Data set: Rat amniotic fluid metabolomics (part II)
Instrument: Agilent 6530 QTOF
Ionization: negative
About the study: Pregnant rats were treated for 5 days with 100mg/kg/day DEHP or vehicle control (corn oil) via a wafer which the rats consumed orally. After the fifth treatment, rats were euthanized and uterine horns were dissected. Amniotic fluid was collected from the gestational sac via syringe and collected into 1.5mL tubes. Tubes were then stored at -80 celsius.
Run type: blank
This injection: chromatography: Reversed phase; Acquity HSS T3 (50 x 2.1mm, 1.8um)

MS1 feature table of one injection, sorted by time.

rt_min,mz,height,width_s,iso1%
22.91,355.266,6.7e3,2,-
22.91,951.694,6.5e3,4,60
22.91,417.223,6.2e3,5,31
22.91,398.158,5.9e3,3,27
22.91,547.436,5.8e3,4,41
22.91,889.724,5.5e3,3,57
22.91,543.404,5.0e3,4,-
22.91,410.179,5.0e3,5,-
22.91,325.185,4.8e3,3,20
22.91,444.170,4.7e3,4,-
22.91,468.182,4.3e3,3,36
22.91,114.934,4.2e3,3,-
22.91,487.341,4.0e3,3,-
22.91,470.350,3.9e3,3,-
22.91,215.032,3.9e3,3,-
22.91,704.429,3.5e3,3,68
22.91,380.176,3.2e3,4,-
22.91,453.359,3.1e3,3,-
22.91,419.332,3.0e3,3,-
22.91,321.223,3.0e3,4,-
22.91,644.438,3.0e3,2,-
22.91,571.433,2.9e3,3,44
22.91,458.152,2.9e3,4,-
22.91,546.424,2.8e3,4,-
22.91,195.853,2.7e3,3,-
22.91,457.329,2.7e3,4,37
22.91,110.976,2.7e3,3,-
22.91,583.453,2.6e3,3,-
22.91,407.190,2.5e3,4,-
22.91,957.705,2.4e3,3,50
22.91,643.445,2.3e3,4,-
22.91,684.417,2.3e3,6,-
22.91,926.696,2.1e3,3,91
22.91,645.444,2.1e3,4,-
22.91,401.333,2.0e3,3,-
22.91,625.468,1.9e3,3,-
22.91,436.182,1.9e3,4,-
22.91,353.201,1.9e3,3,-
22.91,603.447,1.8e3,3,-
22.91,418.141,1.8e3,4,-
22.91,721.457,1.7e3,3,54
22.91,727.605,1.7e3,2,-
22.91,396.202,1.6e3,3,-
22.91,785.533,1.6e3,4,-
22.91,460.149,1.6e3,3,-
22.91,549.303,1.4e3,5,-
22.92,132.941,1.0e4,11,-
22.92,393.283,9.9e3,2,28
22.92,665.427,4.8e3,5,49
22.92,416.143,4.3e3,5,-
22.92,397.182,3.1e3,3,-
22.92,496.124,2.6e3,4,-
22.92,412.202,2.3e3,2,-
22.92,588.440,2.2e3,5,-
22.92,748.451,2.1e3,4,-
22.92,407.123,1.8e3,4,-
22.92,637.433,1.8e3,4,-
22.92,767.547,1.7e3,4,77
22.92,421.156,1.7e3,4,-
22.92,544.401,1.7e3,6,-
22.92,597.465,1.5e3,3,-
22.92,385.253,1.5e3,4,-
22.93,435.183,3.9e3,5,-
22.93,752.406,3.9e3,4,51
22.93,502.175,3.7e3,5,-
22.93,409.121,3.1e3,4,-
22.93,504.172,3.0e3,4,-
22.93,411.118,2.4e3,6,-
22.93,530.275,2.1e3,5,-
22.93,506.138,1.6e3,4,-
22.93,529.362,1.6e3,8,-
22.93,466.181,1.5e3,7,-
22.93,574.294,1.5e3,13,-
22.93,411.204,9.3e3,6,-
22.93,715.444,3.4e3,4,53
22.94,441.394,6.6e3,3,-
22.94,477.371,4.4e3,3,29
22.94,431.186,3.9e3,4,-
22.94,450.165,3.4e3,3,-
22.94,509.371,2.6e3,3,-
22.94,605.467,2.5e3,5,-
22.94,667.418,2.4e3,4,-
22.94,696.436,2.0e3,3,-
22.95,429.181,3.8e3,4,-
22.95,479.194,2.9e3,5,-
22.95,388.148,1.8e3,2,-
22.96,284.878,1.6e3,21,-
22.97,569.476,6.4e3,7,39
22.97,419.155,2.6e3,4,-
22.97,593.317,2.0e3,4,-
22.98,393.290,3.7e3,7,-
22.98,541.391,2.4e3,12,-
22.99,315.252,2.7e3,4,-
22.99,337.236,2.3e3,3,-
22.99,485.339,2.0e3,6,30
23.00,615.299,1.7e3,7,-
23.01,492.375,6.5e3,4,-
23.01,437.363,6.3e3,8,29
23.01,613.445,4.9e3,4,-
23.01,343.241,2.6e3,3,-
23.01,375.253,2.2e3,3,-
23.01,437.219,1.7e3,3,-
23.01,591.298,1.5e3,7,-
23.01,549.293,1.4e3,14,-
23.02,691.403,4.2e3,12,66
23.02,675.406,2.9e3,19,-
23.03,535.401,5.4e3,6,39
23.03,409.367,3.8e3,5,34
23.03,676.404,3.2e3,11,-
23.03,905.653,1.6e3,8,61
23.03,677.425,5.5e3,9,46
23.03,688.397,4.4e3,9,65
23.03,685.380,3.7e3,7,49
23.03,683.442,3.1e3,9,-
23.03,745.416,2.8e3,8,47
23.03,513.407,2.4e3,3,-
23.03,715.385,2.1e3,8,44
23.04,433.344,3.5e3,3,36
23.05,461.360,6.4e3,8,34
23.05,571.437,5.5e3,10,40
23.06,357.279,5.2e3,3,24
23.06,689.481,1.8e3,3,-
23.08,595.328,2.7e3,5,-
23.08,459.352,1.5e3,4,-
23.08,621.340,1.5e3,15,-
23.09,545.421,9.8e3,4,36
23.10,842.555,4.0e3,5,53
23.10,579.354,1.9e3,6,39
23.10,748.430,1.5e3,5,-
23.10,647.360,1.4e3,6,-
23.11,531.382,1.7e3,3,-
23.12,499.378,4.9e3,10,35
23.12,463.377,2.8e3,11,30
23.12,599.469,1.8e3,17,-
23.12,601.323,1.5e3,8,58
23.13,439.379,4.0e3,4,32
23.13,578.486,3.8e3,15,-
23.13,333.280,3.7e3,4,33
23.13,749.420,1.5e3,6,-
23.13,679.440,4.8e3,6,-
23.13,690.412,4.1e3,6,-
23.13,678.421,3.0e3,11,-
23.13,747.424,3.0e3,11,-
23.13,685.456,2.9e3,9,-
23.13,818.554,2.5e3,3,-
23.13,680.432,2.2e3,5,-
23.14,673.390,2.4e3,9,-
23.14,840.541,2.0e3,9,81
23.14,538.414,1.4e3,5,-
23.15,717.400,1.5e3,10,-
23.16,411.138,4.3e3,5,-
23.16,543.403,2.6e3,6,-
23.16,935.686,1.7e3,4,65
23.17,341.223,9.5e3,3,21
23.17,694.483,9.2e3,5,-
23.17,428.188,7.8e3,3,38
23.17,889.756,7.7e3,3,64
23.17,657.501,7.1e3,2,46
23.17,419.240,6.0e3,4,-
23.17,907.726,5.9e3,3,56
23.17,446.104,5.9e3,3,-
23.17,444.110,5.7e3,3,-
23.17,418.159,5.4e3,3,37
23.17,191.860,5.2e3,3,-
23.17,669.458,4.4e3,4,48
23.17,719.475,4.1e3,3,48
23.17,446.189,4.1e3,4,39
23.17,659.436,3.4e3,4,49
23.17,153.869,3.3e3,5,-
23.17,381.196,3.2e3,3,-
23.17,423.219,3.0e3,5,-
23.17,895.767,3.0e3,2,63
23.17,498.139,2.9e3,3,-
23.17,382.191,2.6e3,3,-
23.17,470.198,2.4e3,5,-
23.17,917.708,2.1e3,4,56
23.17,708.456,1.9e3,5,-
23.17,641.461,1.6e3,3,-
23.17,198.931,1.6e3,5,-
23.17,725.483,1.5e3,3,-
23.17,648.464,1.5e3,3,-
23.17,195.852,1.4e3,3,-
23.18,411.384,9.6e3,3,28
23.18,666.453,6.6e3,3,64
23.18,440.155,6.0e3,3,38
23.18,447.359,5.1e3,3,35
23.18,193.858,4.7e3,3,-
23.18,957.740,4.7e3,3,68
23.18,400.174,3.7e3,3,-
23.18,437.199,3.6e3,3,-
23.18,155.866,2.5e3,3,-
23.18,135.896,2.4e3,4,-
23.18,709.455,2.1e3,4,48
23.18,409.137,2.0e3,4,-
23.18,499.168,1.6e3,3,-
23.18,542.165,1.5e3,5,-
23.18,438.195,1.5e3,3,-
23.18,663.425,1.5e3,6,-
23.18,413.136,3.5e3,5,-
23.18,398.214,2.5e3,4,-
